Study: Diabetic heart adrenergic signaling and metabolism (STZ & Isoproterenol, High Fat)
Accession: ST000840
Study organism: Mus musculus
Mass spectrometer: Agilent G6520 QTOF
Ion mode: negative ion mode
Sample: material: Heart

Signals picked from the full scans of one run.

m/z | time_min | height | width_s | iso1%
177.031 | 0.54 | 1.5e3 | 17 | -
465.112 | 0.67 | 1.5e3 | 22 | -
288.892 | 0.72 | 1.5e3 | 14 | -
233.030 | 0.89 | 2.1e3 | 77 | -
327.010 | 0.92 | 1.5e3 | 48 | -
465.111 | 1.04 | 1.5e3 | 12 | -
312.891 | 1.05 | 1.4e3 | 207 | -
465.104 | 1.07 | 1.6e3 | 10 | -
249.025 | 1.12 | 1.8e3 | 20 | -
232.986 | 1.15 | 2.2e3 | 36 | -
275.089 | 1.22 | 1.7e3 | 12 | -
465.116 | 1.22 | 1.5e3 | 7 | -
345.070 | 1.28 | 1.4e3 | 33 | -
327.013 | 1.40 | 1.3e3 | 19 | -
274.037 | 1.43 | 1.5e3 | 43 | -
176.886 | 1.53 | 1.4e3 | 49 | -
392.271 | 1.67 | 1.6e3 | 134 | 37
367.224 | 1.70 | 2.0e3 | 231 | -
389.288 | 1.71 | 1.9e3 | 84 | -
223.015 | 1.75 | 2.4e3 | 9 | -
239.047 | 1.75 | 2.2e3 | 9 | -
249.023 | 1.80 | 2.0e3 | 59 | -
332.252 | 1.80 | 1.6e3 | 32 | -
691.946 | 1.80 | 1.6e3 | 128 | -
443.110 | 1.85 | 4.0e3 | 657 | -
465.110 | 1.86 | 1.9e3 | 61 | -
959.934 | 1.95 | 1.9e3 | 649 | -
289.043 | 1.98 | 3.0e3 | 426 | 27
327.010 | 2.20 | 1.6e3 | 117 | -
249.022 | 2.28 | 2.0e3 | 49 | -
345.072 | 2.39 | 1.4e3 | 54 | -
232.986 | 2.44 | 2.2e3 | 70 | -
275.090 | 2.51 | 1.7e3 | 103 | -
465.108 | 2.53 | 1.6e3 | 16 | -
233.029 | 2.59 | 2.0e3 | 58 | -
177.029 | 2.71 | 1.8e3 | 154 | -
249.024 | 2.96 | 2.2e3 | 47 | -
193.043 | 2.98 | 1.4e3 | 103 | -
691.945 | 3.11 | 1.4e3 | 50 | -
392.271 | 3.11 | 1.3e3 | 50 | -
275.091 | 3.14 | 1.8e3 | 167 | -
272.868 | 3.24 | 1.5e3 | 79 | -
233.030 | 3.26 | 2.2e3 | 18 | -
274.037 | 3.51 | 1.7e3 | 107 | -
288.893 | 3.52 | 1.4e3 | 22 | -
249.025 | 3.62 | 2.0e3 | 15 | -
174.049 | 3.67 | 1.3e3 | 22 | -
248.959 | 3.70 | 1.6e3 | 204 | -
465.104 | 3.85 | 1.5e3 | 19 | -
233.032 | 3.92 | 1.7e3 | 9 | -
274.036 | 4.24 | 1.6e3 | 41 | -
249.023 | 4.27 | 2.0e3 | 41 | -
233.029 | 4.33 | 1.9e3 | 106 | -
249.021 | 4.38 | 1.9e3 | 6 | -
232.986 | 4.43 | 2.4e3 | 158 | -
248.959 | 4.43 | 1.6e3 | 70 | -
272.868 | 4.48 | 1.5e3 | 116 | -
345.071 | 4.60 | 1.7e3 | 112 | -
159.834 | 4.62 | 1.7e3 | 404 | -
327.011 | 4.68 | 1.5e3 | 70 | -
288.893 | 4.77 | 1.6e3 | 61 | -
249.023 | 4.82 | 2.1e3 | 44 | -
197.795 | 5.35 | 1.6e3 | 241 | -
345.072 | 5.35 | 1.5e3 | 38 | -
176.885 | 5.38 | 1.4e3 | 24 | -
193.042 | 5.56 | 1.3e3 | 142 | -
465.112 | 5.63 | 1.3e3 | 8 | -
367.224 | 5.68 | 1.4e3 | 116 | 33
233.027 | 5.74 | 1.6e3 | 13 | -
345.071 | 5.86 | 1.4e3 | 13 | 20
233.029 | 6.01 | 1.8e3 | 9 | -
327.011 | 6.11 | 1.6e3 | 131 | -
233.031 | 6.11 | 1.4e3 | 5 | -
289.041 | 6.13 | 2.2e3 | 9 | -
275.090 | 6.18 | 1.4e3 | 42 | -
288.893 | 6.18 | 1.3e3 | 60 | -
177.030 | 6.34 | 1.7e3 | 281 | -
465.112 | 6.57 | 1.4e3 | 58 | -
389.288 | 6.59 | 1.6e3 | 205 | -
272.868 | 6.71 | 1.4e3 | 66 | -
275.091 | 6.72 | 1.4e3 | 27 | -
249.023 | 6.74 | 2.1e3 | 110 | -
161.831 | 6.76 | 1.8e3 | 243 | -
392.271 | 6.82 | 1.6e3 | 144 | -
233.033 | 6.84 | 1.5e3 | 8 | -
441.111 | 7.09 | 7.0e3 | 739 | -
288.894 | 7.19 | 1.6e3 | 106 | -
275.090 | 7.34 | 1.5e3 | 181 | -
442.113 | 7.35 | 2.7e3 | 702 | -
208.058 | 7.37 | 2.0e3 | 267 | -
327.011 | 7.55 | 1.4e3 | 26 | -
248.959 | 7.93 | 1.9e3 | 281 | -
134.884 | 7.95 | 6.0e3 | 749 | -
136.882 | 8.13 | 2.5e3 | 492 | -
177.029 | 8.18 | 1.5e3 | 116 | -
367.225 | 8.25 | 1.6e3 | 162 | -
176.971 | 8.35 | 1.3e3 | 46 | -
174.047 | 8.38 | 1.5e3 | 12 | -
465.116 | 8.63 | 1.5e3 | 17 | -
232.986 | 8.65 | 2.4e3 | 212 | -
406.138 | 8.71 | 1.7e3 | 104 | -
233.031 | 8.79 | 1.7e3 | 5 | -
327.007 | 9.16 | 1.9e3 | 7 | -
289.046 | 9.16 | 1.8e3 | 26 | -
288.893 | 9.41 | 2.0e3 | 90 | -
285.080 | 9.41 | 1.8e3 | 13 | -
635.180 | 9.52 | 3.0e3 | 710 | -
233.029 | 9.54 | 1.8e3 | 71 | -
289.047 | 9.66 | 1.7e3 | 22 | -
232.985 | 9.71 | 2.0e3 | 106 | -
208.058 | 9.72 | 1.3e3 | 82 | -
636.183 | 9.79 | 1.6e3 | 686 | -
248.030 | 9.79 | 1.4e3 | 113 | -
271.085 | 9.81 | 2.0e3 | 81 | -
339.015 | 9.82 | 1.5e3 | 89 | -
285.081 | 9.84 | 1.8e3 | 18 | -
637.179 | 9.84 | 1.7e3 | 679 | -
233.028 | 10.09 | 1.6e3 | 8 | -
487.256 | 10.14 | 1.5e3 | 47 | -
176.971 | 10.14 | 1.4e3 | 96 | -
289.048 | 10.15 | 1.8e3 | 53 | -
433.272 | 10.29 | 1.5e3 | 46 | -
250.967 | 10.50 | 1.4e3 | 38 | -
274.037 | 10.52 | 4.3e3 | 319 | -
247.027 | 10.55 | 8.0e3 | 428 | -
489.256 | 10.62 | 1.3e3 | 31 | -
249.023 | 10.73 | 3.3e3 | 361 | -
248.959 | 10.73 | 1.5e3 | 101 | -
141.007 | 10.78 | 3.8e3 | 241 | -
326.013 | 10.80 | 1.4e3 | 55 | -
501.240 | 10.87 | 1.4e3 | 76 | -
339.017 | 10.92 | 2.0e3 | 71 | -
331.088 | 10.92 | 1.6e3 | 41 | -
489.253 | 11.08 | 1.5e3 | 26 | -
317.077 | 11.12 | 1.4e3 | 26 | -
388.113 | 11.13 | 2.2e3 | 276 | -
271.083 | 11.28 | 1.7e3 | 34 | -
232.980 | 11.28 | 1.5e3 | 31 | -
443.111 | 11.30 | 2.6e3 | 82 | -
199.792 | 11.33 | 1.6e3 | 104 | -
136.881 | 11.35 | 2.2e3 | 223 | -
197.795 | 11.37 | 2.7e3 | 232 | -
289.057 | 11.38 | 1.4e3 | 21 | -
519.086 | 11.40 | 2.1e3 | 182 | -
486.226 | 11.41 | 1.4e3 | 87 | -
329.076 | 11.45 | 1.5e3 | 117 | -
447.249 | 11.45 | 1.3e3 | 12 | -
170.822 | 11.46 | 2.0e3 | 235 | -
195.798 | 11.50 | 2.1e3 | 141 | -
503.246 | 11.50 | 2.0e3 | 33 | -
276.035 | 11.51 | 1.8e3 | 148 | -
331.087 | 11.51 | 1.4e3 | 10 | -
445.205 | 11.56 | 1.4e3 | 16 | -
447.241 | 11.56 | 1.3e3 | 5 | -
391.262 | 11.60 | 1.4e3 | 42 | -
327.007 | 11.61 | 2.7e3 | 377 | -
160.831 | 11.61 | 2.0e3 | 95 | -
162.828 | 11.63 | 1.6e3 | 146 | -
174.048 | 11.66 | 1.5e3 | 178 | -
447.249 | 11.66 | 1.4e3 | 6 | -
517.250 | 11.66 | 1.4e3 | 30 | 45
461.250 | 11.73 | 2.0e3 | 52 | -
325.008 | 11.80 | 6.1e3 | 616 | 22
276.034 | 11.83 | 1.8e3 | 55 | -
402.118 | 11.88 | 1.4e3 | 74 | -
347.072 | 11.95 | 2.5e3 | 225 | -
390.109 | 11.96 | 1.5e3 | 189 | -
486.226 | 12.06 | 1.6e3 | 54 | -
172.819 | 12.06 | 1.5e3 | 173 | -
329.075 | 12.14 | 1.4e3 | 175 | -
345.071 | 12.16 | 4.7e3 | 522 | -
271.084 | 12.23 | 1.5e3 | 47 | -
331.084 | 12.23 | 1.5e3 | 26 | -
405.138 | 12.26 | 2.0e3 | 119 | -
488.250 | 12.28 | 1.7e3 | 31 | -
443.114 | 12.31 | 2.0e3 | 15 | -
339.016 | 12.33 | 2.3e3 | 362 | -
474.222 | 12.33 | 1.3e3 | 14 | -
132.859 | 12.34 | 2.0e3 | 130 | -
287.895 | 12.48 | 1.4e3 | 50 | -
473.252 | 12.49 | 1.5e3 | 42 | -
488.247 | 12.61 | 1.6e3 | 17 | -
255.218 | 12.61 | 1.4e3 | 67 | -
519.087 | 12.63 | 1.7e3 | 77 | -
435.258 | 12.67 | 1.4e3 | 28 | -
271.084 | 12.71 | 1.5e3 | 59 | -
211.065 | 12.71 | 1.5e3 | 144 | -
389.106 | 12.71 | 1.4e3 | 44 | -
488.256 | 12.72 | 1.8e3 | 7 | -
432.239 | 12.72 | 1.3e3 | 38 | -
503.248 | 12.82 | 2.5e3 | 11 | -
416.248 | 12.86 | 1.5e3 | 101 | -
517.254 | 12.89 | 1.7e3 | 75 | -
463.254 | 12.96 | 1.7e3 | 66 | -
472.221 | 12.99 | 1.4e3 | 13 | -
317.079 | 13.12 | 1.4e3 | 22 | -
505.250 | 13.21 | 1.3e3 | 59 | -
136.880 | 13.22 | 1.4e3 | 30 | -
347.073 | 13.26 | 2.1e3 | 268 | -
443.113 | 13.26 | 1.7e3 | 32 | -
462.250 | 13.27 | 1.4e3 | 60 | -
502.236 | 13.29 | 1.4e3 | 58 | -
435.257 | 13.29 | 1.3e3 | 5 | -
488.254 | 13.30 | 2.0e3 | 39 | -
470.233 | 13.32 | 2.3e3 | 359 | -
515.259 | 13.34 | 2.2e3 | 192 | -
673.330 | 13.34 | 1.5e3 | 151 | -
317.078 | 13.34 | 1.5e3 | 90 | -
331.086 | 13.40 | 1.5e3 | 82 | -
444.221 | 13.40 | 1.4e3 | 10 | -
443.111 | 13.44 | 1.7e3 | 41 | -
488.255 | 13.45 | 2.0e3 | 22 | -
529.264 | 13.49 | 1.8e3 | 173 | -
501.242 | 13.50 | 2.5e3 | 459 | -
336.881 | 13.55 | 1.4e3 | 113 | -
517.254 | 13.60 | 1.8e3 | 60 | -
174.047 | 13.62 | 1.7e3 | 226 | -
502.242 | 13.64 | 1.6e3 | 14 | -
287.896 | 13.67 | 1.9e3 | 126 | -
472.228 | 13.67 | 1.8e3 | 67 | -
174.944 | 13.72 | 2.3e3 | 260 | -
463.252 | 13.72 | 2.0e3 | 46 | -
807.960 | 13.72 | 1.4e3 | 38 | -
504.262 | 13.75 | 1.5e3 | 24 | -
530.288 | 13.75 | 1.3e3 | 6 | -
250.967 | 13.79 | 1.9e3 | 187 | -
491.244 | 13.79 | 1.5e3 | 41 | -
490.258 | 13.79 | 1.4e3 | 37 | -
488.257 | 13.84 | 2.2e3 | 26 | -
472.224 | 13.85 | 1.5e3 | 19 | -
581.344 | 13.87 | 2.3e3 | 21 | -
504.267 | 13.87 | 1.4e3 | 12 | -
519.086 | 13.89 | 1.8e3 | 125 | 39
490.266 | 14.02 | 1.4e3 | 24 | -
503.252 | 14.05 | 3.6e3 | 430 | -
250.967 | 14.07 | 2.1e3 | 74 | -
463.257 | 14.10 | 1.9e3 | 12 | -
416.250 | 14.10 | 1.7e3 | 24 | -
472.227 | 14.10 | 1.5e3 | 126 | -
253.001 | 14.10 | 1.4e3 | 5 | -
198.944 | 14.13 | 1.4e3 | 28 | -
194.897 | 14.15 | 2.8e3 | 100 | -
310.886 | 14.15 | 2.0e3 | 99 | -
176.034 | 14.15 | 1.7e3 | 148 | -
476.291 | 14.15 | 1.5e3 | 7 | -
486.227 | 14.18 | 1.4e3 | 37 | -
249.023 | 14.22 | 2.0e3 | 120 | -
505.253 | 14.23 | 1.6e3 | 67 | -
326.011 | 14.25 | 1.4e3 | 80 | -
459.278 | 14.28 | 1.5e3 | 25 | -
416.249 | 14.32 | 1.7e3 | 112 | -
405.136 | 14.32 | 1.3e3 | 15 | -
473.253 | 14.40 | 1.5e3 | 6 | -
326.007 | 14.43 | 1.6e3 | 7 | -
459.285 | 14.43 | 1.4e3 | 8 | -
617.319 | 14.53 | 1.7e3 | 283 | -
462.250 | 14.53 | 1.5e3 | 26 | -
460.211 | 14.58 | 1.4e3 | 20 | -
462.244 | 14.60 | 1.4e3 | 13 | -
504.261 | 14.61 | 1.3e3 | 17 | -
517.257 | 14.65 | 1.9e3 | 83 | -
673.330 | 14.68 | 1.5e3 | 72 | -
476.305 | 14.73 | 1.5e3 | 48 | -
515.260 | 14.75 | 2.4e3 | 107 | -
462.249 | 14.75 | 1.9e3 | 66 | -
530.287 | 14.75 | 1.6e3 | 56 | -
262.991 | 14.75 | 1.4e3 | 65 | -
491.243 | 14.76 | 1.6e3 | 34 | -
444.218 | 14.78 | 1.9e3 | 118 | -
390.231 | 14.80 | 2.2e3 | 7 | -
388.113 | 14.80 | 2.0e3 | 216 | -
505.251 | 14.81 | 1.5e3 | 32 | -
490.266 | 14.83 | 1.6e3 | 72 | -
807.955 | 14.88 | 1.6e3 | 76 | -
475.268 | 14.90 | 1.5e3 | 33 | -
432.242 | 14.98 | 1.4e3 | 68 | -
475.270 | 15.10 | 1.4e3 | 19 | -
477.249 | 15.13 | 1.4e3 | 12 | -
473.251 | 15.15 | 1.9e3 | 7 | -
529.266 | 15.15 | 1.5e3 | 18 | -
459.283 | 15.16 | 1.7e3 | 42 | -
581.341 | 15.24 | 2.7e3 | 367 | -
459.277 | 15.28 | 1.3e3 | 13 | -
476.309 | 15.29 | 1.7e3 | 13 | -
505.255 | 15.33 | 1.7e3 | 31 | -
447.252 | 15.34 | 3.2e3 | 475 | -
289.893 | 15.34 | 1.3e3 | 97 | -
473.255 | 15.43 | 2.1e3 | 134 | -
504.265 | 15.43 | 1.6e3 | 20 | -
491.249 | 15.43 | 1.5e3 | 14 | -
475.266 | 15.43 | 1.4e3 | 17 | -
491.242 | 15.44 | 1.8e3 | 50 | -
490.270 | 15.44 | 1.4e3 | 11 | -
488.260 | 15.48 | 2.9e3 | 301 | -
530.291 | 15.49 | 1.5e3 | 34 | -
262.989 | 15.49 | 1.3e3 | 46 | -
463.254 | 15.53 | 2.8e3 | 67 | -
476.305 | 15.53 | 1.7e3 | 12 | -
390.234 | 15.54 | 2.5e3 | 407 | -
505.251 | 15.56 | 1.5e3 | 6 | -
446.215 | 15.63 | 1.4e3 | 6 | -
530.292 | 15.64 | 1.6e3 | 38 | -
268.887 | 15.66 | 1.6e3 | 14 | -
505.256 | 15.68 | 1.7e3 | 25 | -
475.267 | 15.69 | 1.3e3 | 6 | -
477.248 | 15.73 | 1.7e3 | 7 | -
249.025 | 15.78 | 1.8e3 | 6 | -
450.283 | 15.79 | 1.7e3 | 55 | -
673.330 | 15.83 | 1.5e3 | 22 | -
327.004 | 15.86 | 2.4e3 | 110 | -
459.280 | 15.86 | 1.6e3 | 24 | -
278.138 | 15.89 | 1.4e3 | 97 | -
441.107 | 15.89 | 1.4e3 | 9 | -
416.248 | 15.94 | 1.4e3 | 22 | -
472.227 | 15.96 | 1.4e3 | 22 | -
433.275 | 15.99 | 1.0e4 | 450 | 33
487.260 | 16.01 | 8.0e3 | 432 | -
347.069 | 16.01 | 1.4e3 | 10 | -
194.898 | 16.04 | 2.6e3 | 21 | -
476.308 | 16.04 | 1.9e3 | 71 | -
505.252 | 16.09 | 1.5e3 | 26 | -
326.007 | 16.09 | 1.4e3 | 45 | -
331.085 | 16.12 | 1.5e3 | 52 | -
490.264 | 16.14 | 1.8e3 | 70 | -
209.921 | 16.16 | 1.4e3 | 226 | -
475.271 | 16.17 | 1.5e3 | 23 | -
635.328 | 16.21 | 2.1e3 | 432 | -
517.260 | 16.21 | 1.7e3 | 66 | -
515.263 | 16.27 | 2.5e3 | 91 | -
449.269 | 16.31 | 3.5e3 | 483 | -
249.023 | 16.36 | 1.7e3 | 16 | -
435.261 | 16.37 | 2.5e3 | 230 | -
459.282 | 16.37 | 1.5e3 | 34 | -
529.264 | 16.41 | 1.6e3 | 67 | -
513.271 | 16.47 | 2.0e3 | 356 | -
198.942 | 16.51 | 1.9e3 | 238 | -
491.245 | 16.52 | 1.9e3 | 131 | -
250.967 | 16.52 | 1.8e3 | 200 | -
491.248 | 16.55 | 1.6e3 | 28 | -
194.900 | 16.60 | 2.3e3 | 14 | -
116.953 | 16.62 | 1.4e3 | 16 | -
489.255 | 16.65 | 4.7e3 | 434 | -
448.251 | 16.65 | 1.4e3 | 46 | -
477.245 | 16.67 | 1.7e3 | 31 | -
116.951 | 16.67 | 1.4e3 | 70 | -
327.007 | 16.79 | 2.2e3 | 15 | -
473.258 | 16.79 | 1.8e3 | 7 | -
364.219 | 16.80 | 1.7e3 | 136 | -
444.219 | 16.82 | 2.0e3 | 93 | -
517.257 | 16.82 | 1.6e3 | 29 | -
504.270 | 16.87 | 1.7e3 | 92 | -
366.868 | 16.87 | 1.4e3 | 56 | -
462.253 | 16.89 | 2.2e3 | 11 | -
490.266 | 16.89 | 1.5e3 | 34 | -
459.281 | 16.89 | 1.4e3 | 10 | -
450.286 | 16.95 | 1.6e3 | 13 | -
477.245 | 17.00 | 1.6e3 | 15 | -
446.218 | 17.00 | 1.4e3 | 17 | -
194.894 | 17.04 | 2.4e3 | 5 | -
476.310 | 17.04 | 2.0e3 | 18 | -
473.253 | 17.07 | 2.2e3 | 37 | -
312.888 | 17.09 | 1.3e3 | 123 | 32
408.262 | 17.14 | 3.4e3 | 334 | -
505.258 | 17.15 | 1.5e3 | 25 | -
326.011 | 17.18 | 1.6e3 | 22 | -
407.260 | 17.22 | 1.0e4 | 387 | -
339.017 | 17.23 | 2.2e3 | 93 | -
505.252 | 17.23 | 1.5e3 | 14 | -
289.894 | 17.23 | 1.4e3 | 112 | -
233.033 | 17.23 | 1.4e3 | 23 | -
249.024 | 17.25 | 1.8e3 | 82 | -
257.911 | 17.30 | 1.4e3 | 84 | -
477.245 | 17.32 | 1.4e3 | 18 | -
194.900 | 17.37 | 2.2e3 | 32 | -
490.260 | 17.38 | 1.5e3 | 15 | -
444.220 | 17.40 | 1.9e3 | 126 | -
176.034 | 17.42 | 1.7e3 | 157 | -
476.311 | 17.43 | 1.8e3 | 162 | -
461.249 | 17.45 | 6.9e3 | 435 | -
473.252 | 17.45 | 1.9e3 | 16 | -
155.937 | 17.48 | 1.4e3 | 131 | -
366.869 | 17.50 | 1.6e3 | 37 | -
463.250 | 17.52 | 3.3e3 | 237 | -
462.249 | 17.52 | 2.3e3 | 157 | -
807.957 | 17.53 | 1.7e3 | 781 | -
529.260 | 17.53 | 1.3e3 | 7 | -
275.205 | 17.55 | 4.2e3 | 348 | -
459.284 | 17.55 | 1.5e3 | 27 | 32
490.269 | 17.57 | 1.4e3 | 15 | -
530.294 | 17.67 | 1.8e3 | 124 | -
504.274 | 17.70 | 1.6e3 | 37 | -
477.244 | 17.73 | 1.3e3 | 12 | -
416.249 | 17.77 | 1.4e3 | 128 | -
517.252 | 17.77 | 1.4e3 | 5 | -
505.254 | 17.85 | 1.5e3 | 64 | -
194.901 | 17.86 | 2.5e3 | 15 | -
477.253 | 17.86 | 1.5e3 | 15 | -
515.263 | 17.91 | 2.1e3 | 80 | -
423.255 | 17.96 | 1.8e3 | 411 | -
513.274 | 17.98 | 1.6e3 | 9 | -
